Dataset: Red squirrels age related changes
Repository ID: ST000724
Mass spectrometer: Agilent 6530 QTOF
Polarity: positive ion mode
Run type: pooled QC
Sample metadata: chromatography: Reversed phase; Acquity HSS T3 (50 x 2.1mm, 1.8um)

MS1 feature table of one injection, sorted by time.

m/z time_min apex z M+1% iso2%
614.346 22.63 5.4e3 1 36 -
452.316 22.63 3.8e3 - - -
416.323 22.63 3.4e3 - - -
516.345 22.63 2.9e3 - - -
672.420 22.63 2.7e3 1 63 -
283.658 22.63 2.5e3 - - -
273.666 22.64 1.3e4 - - -
145.954 22.64 1.3e4 1 9 16
335.256 22.64 1.0e4 1 27 -
352.180 22.64 7.9e3 - - -
598.373 22.64 6.7e3 1 41 -
575.409 22.64 5.7e3 1 44 -
293.182 22.64 5.7e3 1 32 -
619.433 22.64 5.3e3 - - -
614.340 22.64 4.9e3 - - -
101.965 22.64 4.6e3 - - -
663.461 22.64 4.1e3 1 52 -
313.274 22.64 4.0e3 - - -
354.175 22.64 3.7e3 - - -
610.577 22.64 3.6e3 - - -
455.317 22.64 3.0e3 - - -
707.484 22.64 2.8e3 1 49 -
182.973 22.64 2.6e3 - - -
533.355 22.64 2.5e3 - - -
603.302 22.64 2.4e3 - - -
99.969 22.65 1.1e4 - - -
466.331 22.65 9.8e3 1 27 -
168.983 22.65 9.7e3 1 16 -
140.995 22.65 8.9e3 - - -
441.206 22.65 7.8e3 - - -
141.960 22.65 6.5e3 - - -
321.241 22.65 6.5e3 - - -
381.209 22.65 6.3e3 - - -
443.205 22.65 4.0e3 - - -
142.990 22.65 3.8e3 - - -
116.986 22.65 3.3e3 - - -
286.228 22.65 3.1e3 - - -
173.961 22.65 3.0e3 - - -
519.336 22.65 3.0e3 - - -
331.282 22.65 2.9e3 - - -
174.957 22.65 2.8e3 - - -
182.969 22.65 2.7e3 - - -
255.230 22.65 2.5e3 - - -
167.013 22.65 2.5e3 - - -
560.358 22.65 2.4e3 - - -
127.959 22.65 2.4e3 - - -
419.315 22.66 8.7e3 1 39 -
964.661 22.66 7.3e3 1 61 26
636.591 22.66 6.2e3 1 42 -
436.342 22.66 6.0e3 - - -
309.242 22.66 5.7e3 - - -
596.369 22.66 4.9e3 - - -
574.385 22.66 4.9e3 - - -
311.162 22.67 1.2e4 2 35 -
432.774 22.67 9.0e3 1 19 -
257.227 22.67 3.6e3 - - -
292.149 22.67 2.8e3 - - -
814.011 22.68 1.4e4 - - -
815.512 22.68 6.8e3 2 63 -
551.830 22.68 4.7e3 - - -
813.012 22.68 4.6e3 2 91 -
811.010 22.68 2.8e3 - - -
812.507 22.68 2.6e3 - - -
814.512 22.72 1.1e4 2 90 -
312.162 22.72 5.1e3 - - -
548.830 22.72 3.8e3 1 46 -
808.032 22.73 1.3e4 2 96 -
522.332 22.73 1.1e4 - - -
291.648 22.73 7.9e3 - - -
522.823 22.73 5.3e3 - - -
550.831 22.73 5.0e3 - - -
784.001 22.73 4.9e3 2 98 -
289.651 22.73 3.6e3 - - -
810.513 22.73 3.5e3 1 61 78
531.807 22.73 3.0e3 - - -
433.782 22.73 1.4e4 - - -
329.249 22.73 1.1e4 - - -
445.782 22.73 5.1e3 - - -
544.849 22.73 3.7e3 - - -
964.652 22.73 2.8e3 - - -
141.961 22.73 2.7e3 - - -
419.316 22.73 2.4e3 - - -
459.809 22.74 1.2e4 2 56 -
361.167 22.74 1.0e4 - - -
619.296 22.74 9.5e3 1 46 -
343.194 22.74 5.9e3 - - -
872.571 22.74 3.3e3 - - -
638.609 22.74 2.8e3 1 53 -
651.322 22.74 2.8e3 1 45 -
897.547 22.74 2.4e3 1 69 -
339.287 22.75 1.2e4 1 26 -
614.345 22.75 1.2e4 - - -
374.326 22.75 1.0e4 - - -
335.255 22.75 9.3e3 1 27 -
385.275 22.75 8.6e3 - - -
363.292 22.75 7.1e3 - - -
104.107 22.75 6.4e3 - - -
441.298 22.75 6.3e3 1 35 -
693.458 22.75 6.2e3 - - -
675.482 22.75 5.9e3 - - -
694.457 22.75 5.3e3 1 71 -
860.532 22.75 4.7e3 1 52 63
676.459 22.75 4.4e3 1 60 -
853.526 22.75 4.2e3 - - -
818.032 22.75 2.8e3 2 106 -
866.544 22.75 2.6e3 - - -
884.533 22.75 2.4e3 1 70 95
712.425 22.75 2.3e3 - - -
821.033 22.75 2.3e3 - - -
556.365 22.76 1.3e4 1 33 -
263.236 22.76 9.1e3 1 22 -
604.314 22.76 8.7e3 1 46 -
842.554 22.76 8.3e3 1 49 28
848.573 22.76 7.7e3 - - -
520.342 22.76 6.8e3 1 34 -
556.854 22.76 5.6e3 - - -
629.439 22.76 5.4e3 1 57 -
532.349 22.76 5.4e3 - - -
566.332 22.76 4.0e3 - - -
664.625 22.76 4.0e3 1 48 -
313.272 22.76 4.0e3 - - -
598.299 22.76 3.9e3 - - -
523.355 22.76 3.8e3 - - -
828.535 22.76 3.6e3 - - -
570.356 22.76 3.2e3 - - -
850.539 22.76 2.7e3 1 76 -
831.526 22.76 2.6e3 - - -
283.261 22.76 2.4e3 - - -
542.326 22.77 1.3e4 - - -
362.191 22.77 1.3e4 - - -
376.171 22.77 9.4e3 1 41 -
467.206 22.77 8.1e3 1 27 -
519.337 22.77 7.5e3 - - -
309.241 22.77 7.1e3 - - -
455.321 22.77 7.0e3 - - -
672.421 22.77 7.0e3 1 47 -
330.166 22.77 6.4e3 1 36 -
670.407 22.77 5.7e3 1 56 -
443.314 22.77 5.1e3 - - -
708.430 22.77 5.1e3 1 43 54
868.560 22.77 4.9e3 1 55 -
610.407 22.77 4.2e3 - - -
718.446 22.77 4.1e3 1 61 40
271.244 22.77 4.1e3 - - -
856.566 22.77 3.8e3 - - -
698.439 22.77 3.8e3 - - -
611.417 22.77 3.7e3 - - -
475.337 22.77 3.3e3 - - -
650.443 22.77 3.2e3 - - -
688.429 22.77 3.1e3 - - -
463.339 22.77 3.1e3 - - -
565.345 22.77 2.7e3 - - -
651.433 22.77 2.5e3 - - -
449.222 22.77 2.4e3 - - -
648.428 22.77 2.4e3 - - -
335.167 22.78 1.2e4 1 24 -
622.388 22.78 1.1e4 - - -
389.272 22.78 9.4e3 1 28 -
631.451 22.78 6.8e3 - - -
303.227 22.78 6.2e3 - - -
341.164 22.78 5.6e3 - - -
294.672 22.78 5.2e3 - - -
360.220 22.78 4.2e3 - - -
316.231 22.78 3.4e3 - - -
605.439 22.78 3.4e3 - - -
510.354 22.78 2.7e3 - - -
603.425 22.78 2.5e3 - - -
477.356 22.78 9.0e3 1 36 -
180.614 22.78 5.3e3 - - -
479.340 22.78 3.4e3 - - -
282.164 22.78 3.0e3 - - -
665.440 22.78 2.3e3 - - -
160.101 22.79 7.1e3 2 21 -
288.233 22.79 2.6e3 - - -
862.574 22.79 2.3e3 - - -
428.791 22.80 1.0e4 1 18 -
369.299 22.80 9.8e3 - - -
429.299 22.80 6.5e3 - - -
497.347 22.80 4.5e3 - - -
323.254 22.80 3.7e3 - - -
326.224 22.80 3.5e3 - - -
414.322 22.80 3.4e3 - - -
627.430 22.80 3.3e3 - - -
550.852 22.80 3.0e3 - - -
639.400 22.80 2.8e3 - - -
702.443 22.80 2.7e3 - - -
809.562 22.80 2.6e3 1 79 -
559.358 22.80 2.5e3 - - -
501.375 22.81 1.2e4 1 36 -
413.324 22.81 1.2e4 - - -
545.400 22.81 1.2e4 - - -
589.429 22.81 1.0e4 1 35 -
633.458 22.81 9.3e3 1 43 -
366.192 22.81 6.8e3 1 33 -
677.478 22.81 6.3e3 - - -
817.674 22.81 6.1e3 - - -
721.507 22.81 4.8e3 - - -
584.471 22.81 4.1e3 - - -
765.530 22.81 3.5e3 - - -
313.255 22.81 3.0e3 - - -
